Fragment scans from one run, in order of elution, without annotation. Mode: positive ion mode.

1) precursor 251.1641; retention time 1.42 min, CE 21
52.0656:14 80.9479:42 82.9448:25 229.9251:13 251.1640:100

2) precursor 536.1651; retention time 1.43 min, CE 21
137.0387:37 169.9080:50 231.8846:41 296.1476:38 299.0613:78 536.1649:100

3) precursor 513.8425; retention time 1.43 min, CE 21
65.9924:81 99.9792:93 101.0650:80 264.9788:89 307.2159:100 426.3518:89 446.7092:79

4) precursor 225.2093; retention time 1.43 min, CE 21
68.8829:15 69.0499:17 100.1121:53 102.1278:100

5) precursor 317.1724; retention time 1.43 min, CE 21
54.7277:61 55.0483:60 61.3404:60 75.5718:72 80.9477:100 87.3564:56 105.0333:64 115.6276:61 167.5188:70

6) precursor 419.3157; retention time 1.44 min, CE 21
59.0396:68 83.0892:100 108.8650:80 240.8042:80 244.8110:84 390.2998:81 391.0709:91

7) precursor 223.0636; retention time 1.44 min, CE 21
75.9910:30 91.0653:31 149.0230:46 164.9208:44 223.0630:100

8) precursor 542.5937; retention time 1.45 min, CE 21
69.0653:9 88.1224:10 95.9461:9 203.0853:100 275.1479:10 306.7672:9 308.7626:32 310.7593:15 366.7212:18 426.6761:18 480.4275:10 506.2111:9 520.3743:10 542.5971:12

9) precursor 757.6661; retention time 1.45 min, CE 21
100.8854:11 149.0444:28 221.0843:39 239.0948:22 281.0509:44 295.1034:14 299.0622:100 341.0177:26 355.0699:48 359.0283:50 369.0948:14 415.0363:42 429.0914:24 503.1074:35

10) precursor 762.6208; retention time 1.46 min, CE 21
146.8450:13 173.0001:15 182.9629:14 192.1566:14 203.0856:100 216.9508:15 228.2470:14 385.8800:15 488.6607:17 548.6107:41 549.9233:17 550.6083:22 634.5932:15

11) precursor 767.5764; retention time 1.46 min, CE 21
90.9394:35 123.0495:45 134.1012:37 202.0887:67 208.0059:37 285.8899:43 490.6523:62 534.3691:41 606.5698:100 608.5668:63 617.1129:39

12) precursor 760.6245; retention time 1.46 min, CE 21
149.0449:42 184.0738:71 203.0850:100 239.0948:33 281.0518:51 299.0617:85 300.0620:34 301.0588:48 355.0700:45 357.0663:40 361.0275:31 431.0851:34 505.1065:45 546.6135:42

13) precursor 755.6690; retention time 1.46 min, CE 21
91.9610:89 93.1212:85 140.8676:92 194.0007:88 232.9037:100 456.4218:90

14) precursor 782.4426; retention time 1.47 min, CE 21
254.8236:10 256.8209:20 258.8184:6 314.7794:10 316.7773:8 372.7364:8 374.7349:8 430.6968:16 432.6936:21 434.6901:8 490.6516:14 546.6136:6 548.6118:7 782.4423:100

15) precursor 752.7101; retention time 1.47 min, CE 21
80.9478:100 100.9425:61 160.1209:61 545.8422:66 733.0266:57

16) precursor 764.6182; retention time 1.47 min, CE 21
96.1225:70 101.9918:79 103.9439:87 141.1653:78 432.6920:99 548.6072:88 550.6084:100 603.6093:83 606.5723:84

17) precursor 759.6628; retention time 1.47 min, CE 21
149.0446:39 221.0847:30 281.0514:65 282.0521:29 299.0620:100 300.0627:51 359.0296:43 360.0298:29 415.0381:36 416.0367:43 430.0892:44 503.1088:29 504.1091:52 548.6090:30

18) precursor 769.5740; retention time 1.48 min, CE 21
80.9480:42 116.8961:35 211.8159:31 250.0487:27 256.8210:41 280.1588:38 291.8530:29 490.6528:54 606.5636:33 608.5660:100 610.5623:71

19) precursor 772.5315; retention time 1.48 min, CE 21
80.9480:23 255.9963:16 342.9520:16 430.6972:25 432.6930:25 488.5737:16 488.6526:17 490.6516:23 546.6133:23 548.6093:32 550.6091:16 664.5275:77 665.3031:16 666.5266:100

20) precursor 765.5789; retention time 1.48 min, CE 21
109.8949:20 143.8592:17 203.0852:82 256.8201:26 284.2425:23 285.7809:17 306.1151:20 323.0729:18 355.0602:21 372.7382:19 490.6513:26 604.5724:44 606.5688:100

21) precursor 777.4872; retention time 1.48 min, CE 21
254.8240:26 256.8212:40 289.2257:11 370.7411:14 372.7373:28 374.7356:22 430.6971:12 432.6934:14 488.6559:19 490.6521:38 502.3272:11 523.2678:11 722.4858:32 724.4837:100

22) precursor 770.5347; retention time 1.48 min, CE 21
82.0419:14 98.0495:14 180.1458:15 212.9649:16 256.8226:21 319.1635:15 405.3687:15 430.6951:21 432.6943:23 546.6108:17 662.5316:27 664.5275:100

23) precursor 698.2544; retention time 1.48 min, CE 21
116.8895:15 130.0360:14 162.8013:22 221.0846:33 225.0428:21 239.0948:41 295.1036:45 369.1215:22 525.5868:14 605.2766:15 698.2543:100

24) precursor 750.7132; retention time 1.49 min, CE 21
80.9479:35 147.1575:19 203.0863:100 357.8246:20 588.9601:23 616.3796:21 678.2640:20

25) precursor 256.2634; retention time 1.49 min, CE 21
80.9478:22 82.9449:7 138.9063:4 140.9034:5 194.0095:7 194.2137:1 196.8649:2 198.8622:7 219.2536:1 256.2634:100

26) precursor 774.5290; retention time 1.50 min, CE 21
269.7261:19 310.9435:17 314.7808:17 383.1785:19 388.4261:20 432.6936:29 434.6932:25 517.1238:19 536.8499:20 550.6064:22 664.5260:23 666.5272:42 668.5205:100 722.4902:29

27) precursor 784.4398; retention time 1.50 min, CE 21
198.8621:7 203.0856:16 254.8239:6 256.8202:13 258.8178:11 374.7343:9 376.7315:6 430.6966:8 432.6932:21 434.6902:13 490.6527:7 550.6061:12 666.5209:6 784.4384:100

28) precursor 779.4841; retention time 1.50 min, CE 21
82.9450:13 203.0855:49 254.8235:19 256.8210:26 258.8176:20 372.7373:22 374.7357:19 430.6971:22 432.6932:23 434.6902:12 490.6520:35 492.6504:15 724.4835:25 726.4797:100

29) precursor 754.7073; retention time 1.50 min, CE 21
80.9478:100 82.9449:74 109.8895:59 273.8109:53 470.9001:52 520.6942:61

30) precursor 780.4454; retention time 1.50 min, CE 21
203.0860:15 254.8232:19 256.8208:15 312.7821:7 314.7794:7 372.7371:11 430.6960:20 432.6922:10 488.6543:9 490.6516:9 546.6131:12 548.6102:7 664.5277:7 780.4443:100

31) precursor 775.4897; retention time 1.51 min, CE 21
153.8713:11 254.8242:22 256.8208:22 360.1129:11 370.7407:12 372.7382:15 430.6964:14 488.6561:38 490.6551:15 521.3818:10 548.6105:13 606.5666:16 720.4861:22 722.4874:100

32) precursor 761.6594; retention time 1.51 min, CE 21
86.0833:61 95.0108:62 95.0604:68 96.9206:60 147.0654:66 179.1098:81 301.0597:99 424.8043:97 429.8888:77 602.5765:100 615.2225:77 637.8099:94

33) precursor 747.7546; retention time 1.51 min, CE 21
90.1187:80 177.9755:77 240.1678:83 295.3107:88 327.3450:100 390.6570:87 500.0123:83

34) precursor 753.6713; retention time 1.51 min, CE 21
80.9480:100 82.9450:42 488.6558:62 646.4385:37

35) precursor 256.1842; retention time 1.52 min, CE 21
64.0133:1 80.9478:38 82.9448:12 133.0383:1 138.9064:7 140.1864:1 140.9032:7 178.8750:2 194.0092:11 196.8649:3 198.8624:9 256.1841:100

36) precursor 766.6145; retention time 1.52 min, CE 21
117.1358:58 188.9780:57 198.1460:59 209.0707:61 298.7968:62 314.1630:62 391.7148:60 550.6104:91 552.6033:100 554.6022:57 603.6150:57 606.5686:96 624.7692:76 660.5355:79

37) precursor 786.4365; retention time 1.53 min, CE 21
82.9449:6 256.8208:13 258.8171:20 260.8153:6 316.7768:5 374.7356:6 430.6960:5 432.6928:16 434.6917:18 490.6521:7 518.2516:5 550.6082:7 608.5609:5 786.4366:100

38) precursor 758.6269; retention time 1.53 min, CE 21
149.0449:28 203.0859:34 221.0844:20 239.0952:16 281.0507:45 299.0616:100 300.0627:20 341.0184:29 355.0693:34 359.0284:50 415.0370:32 429.0884:32 503.1061:31 546.6144:18

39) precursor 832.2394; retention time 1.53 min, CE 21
149.0452:6 167.0555:6 170.0116:6 193.7903:7 203.0852:25 221.0845:12 239.0954:10 281.0518:8 299.0617:26 355.0697:44 359.0289:6 401.1200:6 415.0379:7 832.2394:100

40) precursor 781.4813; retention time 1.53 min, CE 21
82.9449:44 254.8244:56 256.8212:100 372.7384:53 374.7356:59 430.6968:73 432.6941:81 482.0757:36 490.6519:67 492.6503:69 610.5609:34 664.5262:48 726.4782:66 728.4780:91

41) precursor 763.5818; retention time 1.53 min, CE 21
120.0900:22 137.0197:21 248.8907:25 484.1592:24 604.5739:100 658.3101:24 685.6106:22

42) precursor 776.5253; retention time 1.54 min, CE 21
148.1704:40 151.8472:31 178.8041:36 254.8245:71 314.6940:31 370.7388:47 428.6993:100 432.6946:36 544.6143:51 562.0309:31 668.5237:60 670.5199:73 693.3189:38 762.0410:33

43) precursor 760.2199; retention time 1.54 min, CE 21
184.0733:12 237.1008:5 281.0510:8 299.0624:10 300.0625:7 301.0590:9 355.0698:7 357.0680:11 359.0266:7 417.0323:10 431.0877:6 546.6135:8 548.6101:10 760.2201:100

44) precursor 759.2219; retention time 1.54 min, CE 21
149.0447:8 239.0958:8 281.0511:8 282.0515:6 299.0614:21 300.0620:11 355.0699:8 356.0703:7 359.0277:10 416.0406:8 429.0905:7 430.0881:6 504.1088:10 759.2220:100

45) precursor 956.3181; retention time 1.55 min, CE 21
256.8217:20 430.6972:34 432.6957:39 490.6525:21 546.6125:35 548.6114:49 662.5285:18 664.5287:34 666.5262:31 679.1080:18 780.4456:94 782.4417:100 952.6932:19 956.3207:95

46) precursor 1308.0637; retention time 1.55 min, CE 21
419.6586:3 548.6097:8 606.5629:4 664.5261:14 666.5211:5 778.4459:4 780.4443:34 782.3562:5 782.4409:50 784.4370:31 786.4364:8 956.3198:4 1081.2307:4 1308.0643:100

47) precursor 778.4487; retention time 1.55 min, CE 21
203.0855:32 254.8237:21 256.8212:12 312.7829:15 314.7792:11 370.7417:18 372.7385:13 428.6992:18 430.6951:24 486.6594:11 488.6547:18 546.6149:15 604.5720:9 778.4482:100

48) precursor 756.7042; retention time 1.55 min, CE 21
80.9479:18 88.0809:16 93.0235:16 141.0233:14 146.0193:15 173.9112:15 194.9109:17 203.0850:100 563.9163:16

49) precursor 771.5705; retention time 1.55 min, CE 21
80.9482:98 88.8825:43 93.8748:46 118.1220:54 227.0576:46 269.7415:49 339.8543:50 475.3305:45 512.7125:45 608.5663:100 610.5641:80 718.4879:54

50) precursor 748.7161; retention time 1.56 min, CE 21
185.0580:85 377.0806:100 436.1016:96 654.2211:96

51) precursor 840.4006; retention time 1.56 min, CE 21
198.8620:13 256.8211:20 268.7310:13 340.2651:13 372.7417:14 430.6967:16 432.6950:16 518.1921:12 548.6075:16 550.6072:13 780.4441:25 782.4442:100 797.0071:12 798.0192:13

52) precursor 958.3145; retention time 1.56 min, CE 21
254.8247:30 430.6953:21 432.6934:20 490.6524:28 548.6129:38 550.6060:33 606.5663:27 664.5262:35 666.5250:43 780.4460:27 782.4421:99 784.4399:100 802.4307:20 958.3136:76

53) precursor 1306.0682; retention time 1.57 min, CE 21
546.6136:7 548.6125:7 606.5684:5 608.5665:4 662.5320:5 664.5286:14 666.5247:8 778.4492:18 780.4443:47 782.4431:39 784.4365:10 786.4411:6 956.3163:5 1306.0670:100

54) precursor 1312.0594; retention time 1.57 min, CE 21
399.0610:4 452.2586:4 666.5258:9 668.5242:8 780.4425:9 782.4432:26 784.4388:40 786.4337:32 788.4320:11 796.4183:5 798.9525:5 1001.6622:6 1206.1229:9 1312.0581:100

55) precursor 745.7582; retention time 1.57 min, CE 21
86.8853:77 88.0796:74 111.9597:97 118.8377:73 195.2169:81 313.8974:81 376.1008:100 424.4030:84

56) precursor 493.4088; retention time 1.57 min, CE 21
53.0531:30 102.1278:100 121.0453:29 185.9653:28 256.8207:53 258.8181:57 299.9488:33 421.3546:26 470.9378:28

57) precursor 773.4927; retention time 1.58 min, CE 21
211.2024:15 254.8235:25 256.8212:17 313.8445:14 370.7414:19 372.7372:16 486.6579:30 488.6555:39 612.5614:16 720.4898:100

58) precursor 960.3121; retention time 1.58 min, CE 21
183.0552:13 203.0856:25 256.8203:18 374.7372:16 432.6934:17 527.3697:13 548.6082:18 610.5594:14 666.5274:18 782.4402:26 782.6840:14 784.4407:100 786.4381:40 960.3117:60

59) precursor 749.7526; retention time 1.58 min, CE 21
78.9247:44 80.9479:100 87.9863:44 102.1059:45 197.9491:45 245.1169:46 257.0111:41 433.3020:51 459.9348:56 463.8862:47 472.0070:47 695.2930:58

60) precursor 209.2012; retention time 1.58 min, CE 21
119.8565:3 191.1066:3 206.1915:2 209.2012:100

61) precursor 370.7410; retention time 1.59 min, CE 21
64.9113:21 72.0809:56 80.9478:59 91.0573:24 202.9231:23 218.8841:21 228.9689:24 249.9808:22 254.8238:69 285.0096:37 317.2875:21 355.0695:100

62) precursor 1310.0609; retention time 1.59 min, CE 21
432.6919:5 550.6056:4 608.5647:6 664.5256:9 666.5217:10 668.5189:8 780.4468:18 782.4422:28 784.4381:39 786.4350:16 798.4082:4 869.3381:4 1204.1215:4 1310.0588:100

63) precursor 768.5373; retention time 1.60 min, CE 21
84.0403:14 137.0446:15 183.1093:19 256.8213:23 262.0513:17 301.0701:17 329.1779:16 449.1275:16 481.7777:15 499.7214:17 546.6155:24 548.6152:19 623.1074:19 662.5322:100

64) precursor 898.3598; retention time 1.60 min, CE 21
98.9046:17 144.8664:16 182.7947:20 203.0857:29 216.8032:16 320.0959:18 488.6540:25 606.5681:27 780.4414:50 782.4436:100 789.2071:18

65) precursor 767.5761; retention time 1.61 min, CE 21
99.9485:18 141.9932:20 278.9643:19 342.9336:19 370.6552:18 372.7373:30 374.7361:28 485.7333:22 488.6556:22 490.6512:42 606.5692:100 608.5659:37 624.9830:20 723.5793:21

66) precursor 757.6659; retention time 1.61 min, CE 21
149.0448:35 221.0841:21 225.0427:16 239.0946:19 281.0521:41 299.0613:100 341.0189:20 355.0703:49 359.0285:41 415.0361:68 429.0889:45 490.6510:18 493.4285:15 503.1076:36

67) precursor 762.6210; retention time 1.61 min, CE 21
85.8645:31 101.0670:25 126.0095:23 203.0850:50 208.8925:23 297.7694:24 314.3859:23 432.6947:43 546.6146:28 548.6093:100 550.6089:41

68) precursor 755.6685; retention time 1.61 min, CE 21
80.9479:100 82.9449:59 196.8662:55 246.0445:60 273.9686:53 556.9606:50 628.0499:63 646.2000:54 663.4658:57 719.4621:67

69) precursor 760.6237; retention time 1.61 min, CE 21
149.0448:72 182.8121:34 184.0736:47 203.0852:64 221.0842:33 281.0508:64 299.0621:100 300.0610:59 301.0582:69 355.0697:63 361.0255:68 417.0321:50 546.6130:70 548.6100:40

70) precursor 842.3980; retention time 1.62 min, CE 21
194.2411:19 316.9617:20 372.9573:17 432.6951:31 457.3238:17 550.6095:22 616.1147:20 782.4435:52 784.4395:100

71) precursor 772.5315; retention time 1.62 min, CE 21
80.9478:23 114.0261:18 256.8209:25 290.9146:19 359.7737:16 360.8679:19 372.7409:20 380.0503:19 430.6965:33 432.6949:31 548.6082:47 608.5610:19 664.5274:76 666.5246:100

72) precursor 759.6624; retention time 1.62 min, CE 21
149.0451:27 203.0851:100 221.0848:26 225.0427:30 239.0956:25 281.0514:33 299.0613:84 300.0620:38 355.0704:26 356.0692:21 359.0282:29 416.0387:21 429.0896:23 430.0880:23

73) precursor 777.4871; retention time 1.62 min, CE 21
156.0392:11 203.0854:98 254.8239:21 256.8207:34 372.7383:36 374.7351:14 430.6961:21 432.6943:19 488.6573:18 490.6523:25 611.4678:12 722.4866:34 724.4834:100 735.4447:11

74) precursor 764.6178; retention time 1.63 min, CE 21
345.2387:41 352.0143:44 432.6951:49 540.4349:41 548.6079:47 550.6066:100

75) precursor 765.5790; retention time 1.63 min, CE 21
136.8528:20 231.0327:21 256.8210:23 418.6876:21 430.6968:26 488.6536:28 490.6527:25 592.0961:22 604.5727:51 606.5689:100

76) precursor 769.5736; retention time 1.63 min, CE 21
86.1190:11 166.1934:12 203.0861:100 252.0280:11 256.8210:19 258.8191:12 304.3552:11 430.6974:12 485.4166:11 490.6552:11 606.5693:26 608.5653:62 610.5640:11 664.5237:15

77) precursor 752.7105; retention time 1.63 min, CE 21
80.9479:39 82.9451:20 84.8836:11 94.8614:10 203.0854:100 397.2329:10 430.7026:11 528.5128:12 534.2506:11 578.7466:11 691.9810:12 706.6473:12

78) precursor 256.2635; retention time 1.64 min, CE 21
59.0677:1 80.9479:20 82.9450:7 102.9818:1 124.1410:1 137.0736:1 138.9065:4 140.9036:4 158.9258:1 194.0096:7 196.8655:2 198.8620:5 256.2635:100

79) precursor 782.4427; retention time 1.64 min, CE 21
198.8620:4 254.8239:9 256.8208:19 258.8181:5 314.7795:8 372.7378:13 374.7352:10 430.6959:15 432.6925:13 490.6511:11 546.6116:4 548.6096:9 666.5233:5 782.4418:100

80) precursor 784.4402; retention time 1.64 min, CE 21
198.8624:6 256.8207:20 258.8176:12 314.7805:9 316.7753:7 372.7373:9 374.7359:10 430.6978:9 432.6937:22 434.6910:14 490.6523:12 548.6115:7 550.6074:11 784.4391:100

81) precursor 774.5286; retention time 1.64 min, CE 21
125.9911:22 265.9322:20 338.3468:19 372.7381:19 414.0456:21 430.6956:32 432.6931:41 455.3678:21 548.6099:27 550.6091:45 552.6035:26 666.5248:62 668.5259:100 722.4867:32

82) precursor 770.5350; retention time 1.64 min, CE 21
179.0612:11 203.0854:99 334.6959:14 374.6839:13 428.6989:13 430.6971:41 432.6920:16 546.6140:25 598.9686:11 606.5680:18 662.5325:30 664.5284:100 664.5912:17

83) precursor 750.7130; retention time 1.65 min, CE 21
80.9479:100 225.1271:52 286.2529:55 310.2576:60 578.6204:64 649.5657:59 710.3102:60

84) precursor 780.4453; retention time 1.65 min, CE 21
196.8654:8 254.8231:13 256.8204:13 312.7823:9 370.7412:8 372.7376:9 430.6960:24 432.6943:10 488.6534:17 490.6525:12 546.6138:12 548.6110:9 664.5281:8 780.4450:100

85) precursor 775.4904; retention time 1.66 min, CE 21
203.0856:100 206.9225:10 254.8239:15 328.9172:11 370.7411:16 372.7384:22 375.4426:9 451.9474:11 486.6575:12 488.6555:19 490.6516:13 606.5668:10 720.4859:15 722.4873:73

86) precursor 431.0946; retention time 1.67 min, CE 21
80.9478:5 82.9448:1 98.9842:1 181.0646:3 196.8654:3 198.8625:2 230.9427:1 254.8237:3 256.8207:3 273.0912:2 274.0988:21 314.7781:2 372.7392:1 431.0945:100

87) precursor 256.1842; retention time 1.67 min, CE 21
61.0631:2 80.9478:36 82.9448:13 102.0914:2 138.9065:6 140.9036:4 172.0615:2 194.0095:15 196.8660:3 198.8620:12 243.8176:2 249.2689:2 256.1840:100

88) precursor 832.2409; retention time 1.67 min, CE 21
200.2252:6 221.0844:10 239.0959:9 281.0506:14 299.0618:26 318.2021:6 337.1844:7 355.0697:71 359.0280:10 415.0354:12 730.9734:7 832.2411:100

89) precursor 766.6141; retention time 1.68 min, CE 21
80.9479:20 85.0410:21 87.0051:18 95.1105:18 203.0855:100 256.8209:20 381.9384:19 428.6995:24 493.8907:22 533.0008:21 550.6078:43 552.6050:38 660.5331:28

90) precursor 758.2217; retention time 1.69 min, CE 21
149.0451:5 167.0555:5 221.0843:7 225.0430:4 239.0948:7 281.0509:10 299.0616:29 341.0183:6 355.0697:12 359.0284:15 415.0362:12 429.0884:17 503.1077:10 758.2214:100

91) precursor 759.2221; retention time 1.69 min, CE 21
149.0447:6 203.0854:20 221.0848:6 281.0513:11 282.0509:6 299.0613:19 300.0622:11 359.0284:5 415.0384:6 416.0360:8 429.0891:8 430.0881:8 546.6129:5 759.2225:100

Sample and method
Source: Homo sapiens; human cytomegalovirus
Acquired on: Thermo Orbitrap Exploris 240
Treatment: HCMV infection with vehicle (water)
Time: 72 hours post infection
Material: cultured primary fibroblast cells
Strain: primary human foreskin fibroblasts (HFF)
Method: positive mode, reversed phase C18
Sample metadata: dna synthesis inhibtor: H20 Time
Project: Measuring PC lipids in HCMV infected fibroblasts treated with phosphonoacetic acid (PAA).
